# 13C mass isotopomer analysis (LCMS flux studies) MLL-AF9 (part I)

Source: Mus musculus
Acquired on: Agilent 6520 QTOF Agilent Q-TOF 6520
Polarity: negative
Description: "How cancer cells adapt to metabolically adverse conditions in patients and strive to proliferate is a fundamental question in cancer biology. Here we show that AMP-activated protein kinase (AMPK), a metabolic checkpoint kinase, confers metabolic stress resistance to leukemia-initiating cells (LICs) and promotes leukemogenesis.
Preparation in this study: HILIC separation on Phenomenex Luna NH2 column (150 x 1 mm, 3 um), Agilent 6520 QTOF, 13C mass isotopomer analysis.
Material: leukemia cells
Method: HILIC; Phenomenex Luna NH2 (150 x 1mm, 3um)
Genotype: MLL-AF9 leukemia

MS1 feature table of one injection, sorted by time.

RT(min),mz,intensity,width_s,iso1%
12.85,388.135,1.7e3,5,-
12.85,515.277,1.3e3,36,-
12.87,128.892,5.1e3,53,-
12.87,132.885,2.4e3,29,-
12.87,330.079,1.6e3,13,-
12.87,317.096,1.3e3,65,-
12.89,161.841,2.4e3,50,-
12.89,159.844,2.2e3,51,-
12.90,768.532,2.4e3,161,-
12.92,637.215,2.0e3,14,-
12.92,388.129,1.9e3,5,-
12.92,522.109,1.5e3,82,-
12.92,347.089,1.5e3,47,29
12.94,274.051,2.7e3,50,-
12.94,331.103,2.4e3,19,-
12.94,399.052,1.8e3,71,-
12.95,271.156,1.4e3,14,-
12.95,445.132,1.3e3,46,-
12.99,211.970,3.2e3,8,-
12.99,207.951,2.6e3,7,-
13.00,71.014,5.6e3,8,-
13.00,303.022,4.6e3,6,-
13.00,192.961,1.8e3,10,-
13.00,345.012,1.5e3,4,-
13.00,891.606,1.4e3,8,45
13.02,309.028,4.0e3,6,-
13.02,154.011,2.9e3,8,-
13.02,436.051,1.8e3,5,-
13.02,259.127,1.3e3,7,-
13.04,636.240,1.9e3,14,-
13.07,317.036,4.2e3,4,-
13.09,323.044,4.2e3,7,-
13.12,905.619,1.3e3,11,49
13.14,359.044,3.5e3,11,-
13.14,221.967,3.1e3,15,-
13.14,188.001,1.9e3,11,-
13.14,227.985,1.5e3,17,-
13.15,150.057,2.8e3,8,-
13.15,221.970,2.6e3,7,-
13.15,335.050,1.3e3,8,-
13.19,522.068,1.7e3,8,-
13.20,705.991,2.1e3,18,-
13.20,896.013,1.6e3,4,-
13.20,880.023,1.5e3,19,-
13.22,225.985,5.0e3,14,9
13.25,465.155,1.3e3,10,-
13.25,235.183,1.3e3,10,-
13.29,271.155,1.5e3,27,-
13.30,249.032,4.3e3,38,-
13.30,635.220,3.5e3,72,-
13.30,637.215,1.9e3,44,43
13.30,855.979,1.5e3,14,-
13.30,261.052,1.4e3,9,-
13.30,515.150,1.3e3,54,44
13.32,574.495,4.2e3,40,40
13.32,367.241,1.8e3,10,22
13.32,209.077,1.5e3,31,-
13.32,330.082,1.4e3,10,-
13.34,520.111,3.3e3,73,-
13.34,487.279,1.7e3,23,-
13.34,522.114,1.6e3,7,-
13.34,389.123,1.6e3,30,-
13.34,335.899,1.5e3,11,-
13.34,579.076,1.4e3,6,-
13.34,304.062,1.4e3,15,-
13.34,505.063,1.3e3,11,-
13.35,234.923,2.2e3,6,-
13.35,174.990,1.5e3,22,-
13.35,515.277,1.3e3,12,-
13.37,327.029,2.7e3,13,-
13.37,288.067,1.4e3,26,-
13.39,521.108,4.7e3,74,32
13.40,444.132,3.2e3,75,-
13.40,328.041,1.3e3,11,-
13.42,720.058,4.7e3,10,37
13.42,399.049,2.0e3,10,-
13.44,576.028,5.5e3,9,24
13.44,698.077,2.2e3,9,37
13.44,576.497,1.9e3,36,44
13.44,543.069,1.8e3,8,-
13.44,347.093,1.8e3,34,-
13.44,197.807,1.6e3,186,-
13.44,195.809,1.4e3,130,-
13.44,515.284,1.3e3,11,-
13.44,489.271,1.3e3,30,-
13.44,270.939,1.3e3,12,-
13.45,662.100,4.1e3,10,29
13.45,327.033,2.6e3,8,-
13.45,388.131,2.4e3,48,-
13.45,367.243,2.0e3,76,-
13.45,317.093,1.5e3,8,-
13.45,544.069,1.5e3,9,-
13.45,248.042,1.4e3,25,-
13.47,545.057,4.7e3,7,-
13.47,487.099,3.5e3,8,25
13.47,428.025,3.1e3,8,-
13.47,261.052,1.5e3,13,-
13.49,545.062,4.0e3,9,29
13.49,260.020,2.4e3,14,-
13.49,329.092,2.0e3,67,-
